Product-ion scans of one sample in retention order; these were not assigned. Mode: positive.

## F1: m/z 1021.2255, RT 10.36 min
>25%: [541.1185; 1019.2301; 1021.2294]
<25%: [221.0698; 239.0802; 281.0383; 296.1006; 299.0479; 355.0621; 429.0879; 467.0986; 542.1219; 615.1315; 616.1265]

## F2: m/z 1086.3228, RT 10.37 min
>25%: [237.0641; 299.0518; 355.0615; 356.0599; 359.0205; 371.0930; 429.0829; 1083.1862; 1083.2415]
<25%: [357.0593; 430.0795; 445.1114; 1082.2429; 1084.2039]

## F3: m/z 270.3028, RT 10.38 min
>25%: [186.2037; 270.3005]
<25%: [111.0929; 133.1726; 158.1693; 184.1832; 187.2044; 226.2366; 227.2389; 268.2510]

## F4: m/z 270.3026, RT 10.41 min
>25%: [186.2033; 270.3025]
<25%: [226.2381; 227.2407; 230.1259]

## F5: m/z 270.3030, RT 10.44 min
>25%: [186.2021; 270.3027]
<25%: [83.0566; 102.1012; 184.1906; 226.2373; 227.2435; 268.2471]

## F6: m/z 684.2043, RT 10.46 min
>25%: [225.0282; 239.0802; 299.0506; 341.0083; 355.0608; 359.0211; 360.0200; 429.0829; 430.0836]
<25%: [149.0230; 221.0690; 284.9977; 356.0620; 361.0186]

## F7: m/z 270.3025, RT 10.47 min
>25%: [186.2037; 270.3027]
<25%: [83.0560; 102.1044; 128.1190; 184.1926; 187.2061; 226.2362; 254.2375; 268.2526]

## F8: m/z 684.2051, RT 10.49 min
>25%: [221.0681; 225.0276; 239.0801; 299.0504; 341.0087; 355.0611; 359.0204; 360.0207; 429.0831; 430.0846]
<25%: [149.0229; 167.0358; 284.9978; 356.0616]

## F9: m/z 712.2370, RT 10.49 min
>25%: [709.1697; 710.5948]
<25%: [236.1326; 359.0216; 456.3560; 474.3750; 495.2610; 496.2648; 500.3839; 608.3973; 649.4516; 664.4492; 708.6113; 710.1658]

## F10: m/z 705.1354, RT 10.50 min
>25%: [705.1378]
<25%: [223.0477; 284.9966; 299.0503; 355.0604; 356.0597; 359.0242; 423.3515; 429.0787; 495.2628; 496.2628; 551.3275; 607.3926; 702.6934]

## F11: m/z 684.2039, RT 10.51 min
>25%: [225.0272; 239.0800; 299.0497; 341.0085; 355.0614; 359.0198; 360.0198; 429.0826; 430.0829]
<25%: [167.0354; 221.0685; 284.9973; 356.0623; 361.0177]

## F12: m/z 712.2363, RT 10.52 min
>25%: [709.1490; 710.5972]
<25%: [359.0223; 446.3393; 454.3403; 472.3577; 474.3734; 551.3186; 552.3265; 608.3890; 649.4559; 664.4455; 709.6053; 710.1682]

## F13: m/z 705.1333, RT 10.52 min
>25%: [705.1351]
<25%: [73.0164; 223.0435; 266.9852; 355.0579; 356.0606; 357.0573; 360.0220; 495.2611; 551.3283; 619.4821; 634.1397; 663.4725; 703.6323]

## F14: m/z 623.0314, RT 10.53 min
>25%: [540.0046; 623.0322]
<25%: [269.9245; 289.9293; 329.9469; 393.9648; 413.9687; 415.9656; 455.9866; 457.9763; 475.9893; 477.9869; 558.0120; 621.4196]

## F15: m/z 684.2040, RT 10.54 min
>25%: [225.0272; 239.0803; 299.0504; 341.0089; 355.0614; 359.0203; 360.0199; 429.0832]
<25%: [149.0230; 167.0353; 221.0681; 284.9976; 356.0619; 430.0834]

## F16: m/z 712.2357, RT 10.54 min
>25%: [709.1635; 710.5931]
<25%: [225.0282; 236.1356; 359.0194; 446.3460; 472.3582; 474.3737; 500.3820; 551.3262; 649.4413; 709.6454; 710.1631; 710.6845]

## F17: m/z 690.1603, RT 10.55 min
>25%: [225.0290; 239.0799; 356.0620; 357.0583; 359.0214; 360.0207; 361.0174; 362.0168; 431.0814; 432.0806; 690.1606]
<25%: [167.0351; 343.0078; 358.0608]

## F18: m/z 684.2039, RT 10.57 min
>25%: [221.0694; 225.0266; 239.0806; 299.0495; 341.0087; 355.0612; 359.0205; 360.0205; 429.0824]
<25%: [149.0227; 167.0348; 284.9981; 356.0631; 430.0827]

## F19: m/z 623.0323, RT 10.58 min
>25%: [477.9883; 540.0039; 623.0295]
<25%: [289.9330; 351.9468; 393.9640; 413.9741; 415.9687; 455.9801; 475.9921; 478.9843; 541.0017; 558.0167; 559.0107]

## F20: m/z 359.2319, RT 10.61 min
>25%: [359.2326]
<25%: [357.1962]

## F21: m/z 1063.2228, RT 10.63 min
>25%: [1063.2183]
<25%: [73.0150; 225.0263; 283.0425; 299.0487; 355.0591; 356.0616; 357.0550; 358.0593; 371.0977; 429.0794; 430.0815; 477.9915; 489.0555]

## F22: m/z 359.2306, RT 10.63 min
>25%: [359.2316]
<25%: [315.1032; 357.1982]

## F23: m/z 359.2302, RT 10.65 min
>25%: [359.2307]
<25%: [357.1562; 357.1965]

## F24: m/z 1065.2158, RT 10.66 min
>25%: [1063.2202; 1065.2157]
<25%: [541.1357; 929.2372; 930.2377; 931.2228]

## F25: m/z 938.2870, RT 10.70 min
>25%: [237.0643; 299.0507; 355.0608; 356.0629; 359.0203; 371.0940; 429.0849]
<25%: [223.0491; 238.0648; 285.0014; 357.0617; 372.0949; 430.0847; 445.1171]

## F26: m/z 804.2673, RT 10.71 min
>25%: [237.0643]
<25%: [104.0793; 238.0650; 239.0629; 311.0876; 312.0863; 802.6208]

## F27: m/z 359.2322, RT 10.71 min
>25%: [359.2319]
<25%: [158.9431; 357.1943]

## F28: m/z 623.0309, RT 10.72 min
>25%: [477.9864; 540.0035; 623.0327]
<25%: [289.9295; 331.9465; 393.9644; 413.9692; 415.9645; 455.9829; 475.9971; 541.0077; 558.0207; 559.1208; 621.4172]

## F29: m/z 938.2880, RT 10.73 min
>25%: [237.0643; 299.0507; 355.0612; 356.0622; 359.0197; 371.0932; 429.0831]
<25%: [223.0479; 238.0654; 284.9983; 357.0601; 372.0931; 430.0838; 445.1142]

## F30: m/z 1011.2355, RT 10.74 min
>25%: [447.0860; 541.1187; 943.2486; 944.2471; 945.2481; 946.2484]
<25%: [373.0657; 448.0862; 467.0971; 521.1072; 542.1191; 543.1165; 615.1414; 947.2491]

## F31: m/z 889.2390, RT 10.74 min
>25%: [221.0669; 225.0275; 239.0802; 299.0497; 355.0617; 356.0636; 359.0187; 360.0204; 429.0813]
<25%: [149.0231; 167.0349; 284.9956; 341.0108; 430.0863]

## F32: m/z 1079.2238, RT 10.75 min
>25%: [943.2460; 944.2483; 945.2461; 946.2451]
<25%: [447.0876; 541.1147; 947.2450; 948.2451; 1079.2239]

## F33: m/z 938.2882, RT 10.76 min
>25%: [237.0641; 299.0511; 355.0607; 356.0613; 359.0203; 371.0924; 429.0823]
<25%: [238.0648; 284.9979; 341.0086; 357.0588; 372.0926; 430.0829; 445.1143]

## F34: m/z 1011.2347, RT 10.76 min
>25%: [447.0858; 541.1190; 943.2476; 944.2468; 945.2458; 946.2448]
<25%: [373.0650; 448.0880; 467.0957; 521.1078; 542.1196; 543.1177; 615.1369; 947.2439]

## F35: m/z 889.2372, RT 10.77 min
>25%: [221.0686; 225.0272; 239.0804; 299.0497; 355.0602; 356.0622; 359.0191; 360.0220; 429.0830; 430.0817]
<25%: [149.0228; 167.0348; 284.9966; 341.0081]

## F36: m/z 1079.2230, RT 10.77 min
>25%: [943.2464; 944.2460; 945.2460; 946.2453]
<25%: [447.0844; 947.2469; 948.2446]

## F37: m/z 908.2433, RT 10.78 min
>25%: [299.0509; 355.0610; 356.0624; 359.0204; 371.0938; 429.0841]
<25%: [223.0472; 281.0381; 284.9962; 357.0588; 372.0954; 373.0881; 430.0798; 445.1139]

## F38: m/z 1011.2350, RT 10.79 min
>25%: [447.0861; 541.1177; 943.2469; 944.2476; 945.2455; 946.2460]
<25%: [373.0643; 448.0872; 467.0982; 521.1064; 542.1194; 543.1191; 615.1403; 947.2437]

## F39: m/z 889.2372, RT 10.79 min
>25%: [221.0692; 225.0273; 239.0800; 299.0504; 341.0083; 355.0608; 356.0618; 359.0198; 429.0828; 430.0836]
<25%: [149.0228; 281.0385; 357.0593; 360.0204]

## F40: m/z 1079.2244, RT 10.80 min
>25%: [943.2463; 944.2478; 945.2454; 946.2462]
<25%: [357.0584; 447.0895; 947.2421; 948.2479; 1077.2762]

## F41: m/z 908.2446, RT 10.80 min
>25%: [223.0467; 299.0507; 355.0610; 356.0627; 359.0219; 371.0926; 429.0832]
<25%: [284.9957; 297.0696; 341.0082; 357.0583; 372.0930; 431.0828; 445.1135]

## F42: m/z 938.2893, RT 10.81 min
>25%: [237.0645; 299.0505; 355.0613; 356.0621; 359.0205; 371.0930; 429.0829]
<25%: [223.0477; 238.0651; 284.9982; 357.0591; 372.0937; 430.0827; 445.1147]

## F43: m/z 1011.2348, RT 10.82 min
>25%: [447.0865; 541.1194; 943.2479; 944.2496; 945.2468; 946.2457]
<25%: [373.0660; 448.0867; 449.0834; 521.1072; 542.1190; 543.1160; 615.1376; 947.2418]

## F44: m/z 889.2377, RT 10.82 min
>25%: [221.0680; 225.0269; 239.0802; 299.0507; 355.0610; 356.0613; 359.0201; 360.0206; 429.0827]
<25%: [149.0226; 281.0384; 284.9975; 341.0079; 430.0835]

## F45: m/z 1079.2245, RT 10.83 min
>25%: [943.2458; 944.2479; 945.2439; 946.2457]
<25%: [355.0619; 356.0617; 357.0587; 358.0583; 359.0202; 371.0927; 373.0916; 431.0817; 947.2452; 1077.2661]

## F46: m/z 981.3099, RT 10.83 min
>25%: [237.0642; 299.0504; 355.0637; 356.0625; 359.0195; 371.0938; 429.0826]
<25%: [239.0774; 281.0393; 300.0516; 341.0078; 357.0544; 360.0212; 430.0823]

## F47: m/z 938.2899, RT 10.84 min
>25%: [237.0641; 299.0509; 355.0610; 356.0625; 359.0199; 371.0934; 429.0833]
<25%: [238.0645; 281.0389; 284.9979; 357.0598; 372.0946; 430.0849; 445.1134]

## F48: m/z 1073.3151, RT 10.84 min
>25%: [299.0502; 355.0613; 356.0620; 359.0207; 371.0929; 429.0832]
<25%: [223.0468; 284.9968; 357.0594; 372.0937; 373.0886; 430.0836; 445.1154; 446.1156]

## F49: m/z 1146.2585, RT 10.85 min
>25%: [541.1185; 542.1193; 543.1175; 581.1130; 615.1403; 1077.2714; 1078.2711; 1079.2700; 1080.2703; 1081.2683]
<25%: [467.0982; 582.1122; 616.1401; 617.1379]

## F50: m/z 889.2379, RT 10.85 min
>25%: [167.0348; 225.0297; 239.0805; 299.0490; 341.0094; 355.0629; 356.0622; 359.0220; 360.0211; 429.0840]
<25%: [147.0408; 149.0223; 221.0685; 430.0841]

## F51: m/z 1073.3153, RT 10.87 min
>25%: [299.0510; 355.0614; 356.0620; 359.0204; 371.0932; 429.0829]
<25%: [223.0473; 284.9990; 341.0084; 357.0597; 372.0941; 373.0893; 430.0848; 445.1148]

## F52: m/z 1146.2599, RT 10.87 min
>25%: [467.0966; 541.1188; 542.1193; 543.1172; 581.1133; 615.1400; 1077.2681; 1078.2720; 1079.2700; 1080.2701; 1081.2666]
<25%: [582.1122; 616.1411; 617.1364]

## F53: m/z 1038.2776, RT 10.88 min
>25%: [225.0273; 239.0800; 281.0387; 299.0503; 355.0613; 356.0622; 359.0206; 429.0816]
<25%: [149.0232; 167.0348; 221.0681; 300.0510; 357.0598; 415.0314]

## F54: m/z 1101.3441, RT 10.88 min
>25%: [541.1192; 542.1205; 543.1184; 615.1373]
<25%: [239.0795; 299.0504; 355.0593; 356.0627; 357.0610; 467.0977; 468.0998; 581.1130; 616.1385; 617.1395]

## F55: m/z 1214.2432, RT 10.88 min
>25%: [1077.2709; 1078.2709; 1079.2717; 1080.2708]
<25%: [467.0983; 507.0927; 541.1221; 542.1114; 543.1129; 581.1042; 615.1364; 1081.2650; 1082.2720; 1083.2615]

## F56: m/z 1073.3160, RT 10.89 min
>25%: [299.0510; 355.0613; 356.0627; 359.0203; 371.0933; 429.0829]
<25%: [223.0477; 284.9986; 357.0598; 360.0207; 372.0938; 373.0881; 430.0844; 445.1150]

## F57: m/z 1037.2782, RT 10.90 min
>25%: [221.0686; 225.0275; 239.0810; 281.0389; 299.0507; 355.0615; 356.0622; 359.0197; 429.0838]
<25%: [149.0231; 167.0352; 300.0520; 357.0601; 415.0318]

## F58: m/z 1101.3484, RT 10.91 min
>25%: [355.0626; 541.1195; 542.1219; 543.1207; 581.1124; 615.1414]
<25%: [239.0826; 299.0495; 356.0612; 357.0582; 467.0967; 468.1004; 616.1422; 617.1398]

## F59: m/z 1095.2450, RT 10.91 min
>25%: [239.0809; 299.0510; 355.0617; 356.0607; 359.0215; 415.0312; 429.0816; 467.0991; 541.1186; 542.1249; 615.1389; 1093.2452; 1095.2423]
<25%: [221.0699]

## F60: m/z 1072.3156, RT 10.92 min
>25%: [299.0504; 355.0614; 356.0620; 359.0200; 371.0933; 429.0833]
<25%: [223.0475; 281.0393; 284.9981; 341.0091; 357.0598; 372.0945; 430.0846; 445.1145]

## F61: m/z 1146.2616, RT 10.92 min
>25%: [467.0987; 541.1185; 542.1206; 543.1175; 581.1111; 615.1390; 1077.2682; 1078.2725; 1079.2692; 1080.2700]
<25%: [582.1142; 616.1383; 617.1372; 1081.2683]

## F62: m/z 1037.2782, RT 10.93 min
>25%: [221.0684; 225.0270; 239.0802; 299.0504; 355.0610; 356.0613; 359.0207; 429.0832]
<25%: [149.0229; 167.0351; 281.0388; 300.0505; 357.0596; 415.0309]

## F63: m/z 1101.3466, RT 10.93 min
>25%: [355.0609; 467.0956; 541.1188; 542.1196; 543.1166; 615.1365]
<25%: [239.0802; 299.0496; 468.0984; 544.1188; 581.1110; 616.1386; 617.1373; 1098.2275]

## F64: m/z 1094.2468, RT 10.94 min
>25%: [239.0788; 299.0513; 355.0623; 356.0598; 359.0178; 541.1187; 542.1168; 615.1382; 1094.2443]
<25%: [149.0223; 429.0835; 467.0968; 503.1086; 581.1088]

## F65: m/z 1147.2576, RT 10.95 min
>25%: [541.1184; 542.1189; 543.1174; 581.1131; 615.1400; 1077.2710; 1078.2703; 1079.2703; 1080.2709]
<25%: [467.0991; 582.1144; 616.1406; 617.1385; 1081.2686]

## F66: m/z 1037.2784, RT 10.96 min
>25%: [239.0793; 281.0383; 299.0494; 355.0612; 356.0617; 359.0184; 429.0826]
<25%: [221.0699; 225.0273; 300.0511; 357.0627; 415.0311; 430.0833; 503.1054]

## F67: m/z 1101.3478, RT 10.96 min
>25%: [541.1190; 542.1196; 543.1199; 615.1395]
<25%: [239.0813; 355.0581; 356.0614; 467.0995; 468.0991; 581.1108; 582.1088; 616.1426; 617.1434; 689.1641]

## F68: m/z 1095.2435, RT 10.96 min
>25%: [467.1039; 541.1179; 542.1182; 581.1116; 615.1345; 1093.2473; 1095.2369]
<25%: [221.0672; 239.0767; 299.0514; 355.0602; 359.0227; 468.0951; 616.1436]

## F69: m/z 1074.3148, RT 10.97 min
>25%: [299.0506; 355.0618; 356.0617; 359.0198; 371.0931; 429.0826]
<25%: [223.0482; 281.0391; 284.9979; 357.0605; 372.0927; 373.0890; 430.0831; 445.1118]

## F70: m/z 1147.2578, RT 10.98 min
>25%: [541.1184; 542.1191; 543.1181; 581.1104; 615.1410; 1077.2710; 1078.2739; 1079.2711; 1080.2712; 1081.2668]
<25%: [467.0962; 616.1404; 617.1378; 655.1306]

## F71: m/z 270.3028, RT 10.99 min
>25%: [270.3027]
<25%: [97.0748; 102.1006; 186.1163; 186.2036; 187.2048; 204.0437; 226.2373; 227.2398; 268.2485]

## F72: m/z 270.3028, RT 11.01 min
>25%: [186.2019; 270.3015]
<25%: [100.0857; 102.1015; 132.9653; 158.1692; 184.1870; 187.2072; 226.2391; 227.2418; 230.1240]

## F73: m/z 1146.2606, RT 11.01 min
>25%: [467.1010; 541.1174; 542.1214; 543.1174; 581.1121; 615.1421; 616.1407; 1077.2729; 1078.2764; 1079.2686; 1080.2744]
<25%: [544.1154; 583.1103; 1081.2645]

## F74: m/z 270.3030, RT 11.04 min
>25%: [186.2025; 226.2379; 270.3021]
<25%: [97.0745; 102.0998; 148.0634; 187.2085; 227.2428; 230.1252]

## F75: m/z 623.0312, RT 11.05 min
>25%: [540.0034; 558.0132; 623.0330]
<25%: [331.9429; 351.9504; 352.9339; 393.9650; 395.9565; 413.9716; 415.9693; 455.9825; 475.9890; 477.9842; 541.0017]

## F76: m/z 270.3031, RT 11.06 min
>25%: [186.2028; 270.3038]
<25%: [71.0545; 83.0566; 187.2072; 188.2068; 204.0393; 226.2403; 268.2491]

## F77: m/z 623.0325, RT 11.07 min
>25%: [477.9848; 540.0051; 623.0335]
<25%: [331.9461; 351.9513; 393.9612; 395.9610; 413.9707; 415.9575; 455.9836; 457.9798; 475.9908; 558.0181; 559.0184]

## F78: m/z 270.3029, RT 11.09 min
>25%: [186.2023; 226.2360; 270.3029]
<25%: [85.0714; 102.1019; 184.1866; 187.2055; 227.2410]

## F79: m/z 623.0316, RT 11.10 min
>25%: [477.9854; 540.0034; 623.0306]
<25%: [289.9330; 353.9514; 393.9635; 413.9737; 415.9703; 455.9789; 457.9824; 475.9857; 558.0127; 559.1343; 621.4022]

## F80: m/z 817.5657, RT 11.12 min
>25%: [538.2535; 539.2640; 817.5692]
<25%: [355.0601; 465.2177; 466.2312; 535.2640; 536.2697; 537.2873; 540.2727; 541.2576; 813.5704; 814.5746; 815.6086]

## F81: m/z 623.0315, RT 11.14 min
>25%: [477.9845; 540.0032; 558.0140; 623.0304]
<25%: [125.9689; 331.9471; 393.9660; 413.9724; 415.9623; 455.9777; 475.9909; 541.0032; 619.6065; 621.4129]

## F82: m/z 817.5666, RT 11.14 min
>25%: [538.2564; 539.2613; 817.5636]
<25%: [175.1244; 534.2648; 535.2667; 536.2701; 540.2661; 678.5959; 734.6572; 746.6707; 813.5701; 814.5819; 815.5922]

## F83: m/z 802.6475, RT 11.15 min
>25%: [734.6641; 735.6673]
<25%: [104.0801; 359.0384; 362.2617; 467.0975; 542.1157; 736.6718; 740.5167; 756.6461; 799.5830; 799.6343]

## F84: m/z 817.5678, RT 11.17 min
>25%: [535.2686; 539.2648; 814.5745; 817.5678]
<25%: [534.2651; 536.2726; 537.2714; 538.2587; 540.2691; 541.2642; 678.6017; 679.6060; 813.5681; 815.5829]

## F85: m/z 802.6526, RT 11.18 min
>25%: [734.6642; 735.6716]
<25%: [104.0796; 132.0778; 359.0463; 467.0927; 736.6691; 737.6709; 756.6458; 799.6785; 800.0554]

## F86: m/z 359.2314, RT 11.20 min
>25%: [359.2303]
<25%: [357.1775]

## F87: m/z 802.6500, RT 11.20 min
>25%: [734.6654; 735.6662]
<25%: [104.0825; 359.0533; 468.0994; 469.0984; 541.1126; 663.4553; 736.6788; 737.6801; 756.6536; 799.6257; 799.6860; 800.6122]

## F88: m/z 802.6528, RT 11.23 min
>25%: [734.6662; 735.6692]
<25%: [104.0803; 132.0781; 467.0962; 541.1101; 646.4926; 736.6699; 756.6491; 757.6373; 799.6867; 800.6169; 800.6714]

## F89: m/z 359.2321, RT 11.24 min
>25%: [359.2293]
<25%: [158.9428; 357.1939]

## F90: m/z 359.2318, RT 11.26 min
>25%: [359.2313]
<25%: [73.0155; 357.1976]

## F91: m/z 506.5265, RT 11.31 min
>25%: [268.2863; 506.5258]
<25%: [81.0403; 95.0572; 97.0746; 125.1102; 239.2223; 256.2489; 269.2885; 270.2937; 437.1875; 503.3514]

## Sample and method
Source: Cyanobacteria
Mass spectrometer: maXis
This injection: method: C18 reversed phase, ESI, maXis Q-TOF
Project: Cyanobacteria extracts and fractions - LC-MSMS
